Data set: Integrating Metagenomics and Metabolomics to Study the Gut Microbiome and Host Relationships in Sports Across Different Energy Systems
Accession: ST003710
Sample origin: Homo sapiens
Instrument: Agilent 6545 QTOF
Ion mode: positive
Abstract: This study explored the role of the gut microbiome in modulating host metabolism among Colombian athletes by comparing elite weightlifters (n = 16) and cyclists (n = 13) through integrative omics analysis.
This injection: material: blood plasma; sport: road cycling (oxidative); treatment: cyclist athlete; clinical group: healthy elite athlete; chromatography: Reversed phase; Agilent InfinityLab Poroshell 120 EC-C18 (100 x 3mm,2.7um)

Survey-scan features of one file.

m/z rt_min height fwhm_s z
214.918 0.54 4.3e5 4 -
68.983 0.54 3.8e4 4 -
67.999 0.54 3.3e4 3 -
86.993 0.54 2.0e4 3 -
58.998 0.54 1.4e4 3 -
56.965 0.54 1.0e4 3 -
158.964 0.56 1.3e4 4 -
232.897 0.57 1.8e4 3 -
112.896 0.59 1.0e5 4 -
114.893 0.59 4.8e4 4 -
96.922 0.59 2.2e4 4 -
140.068 0.59 1.8e4 3 -
104.107 0.61 6.6e4 4 -
403.007 0.61 3.7e4 4 -
381.025 0.61 3.7e4 4 -
396.998 0.61 3.4e4 4 -
418.981 0.61 2.8e4 4 -
203.052 0.61 1.6e4 3 -
412.972 0.61 1.2e4 4 -
118.086 0.62 2.1e5 5 1
337.062 0.62 1.9e5 4 1
162.112 0.62 1.9e5 4 1
359.043 0.62 8.8e4 4 1
353.035 0.62 8.8e4 4 1
375.017 0.62 4.5e4 4 1
651.134 0.62 3.5e4 3 1
103.039 0.62 2.0e4 4 -
102.091 0.62 1.8e4 5 -
667.108 0.62 1.7e4 3 -
390.991 0.62 1.2e4 4 -
316.116 0.62 1.0e4 6 -
369.009 0.62 8.2e3 3 -
365.105 0.62 7.8e3 5 -
315.080 0.64 8.5e5 5 1
629.152 0.64 7.4e4 4 1
204.123 0.64 7.2e4 4 1
331.053 0.64 5.0e4 5 1
645.125 0.64 2.1e4 4 1
182.042 0.64 1.8e4 4 -
257.074 0.64 1.5e4 4 -
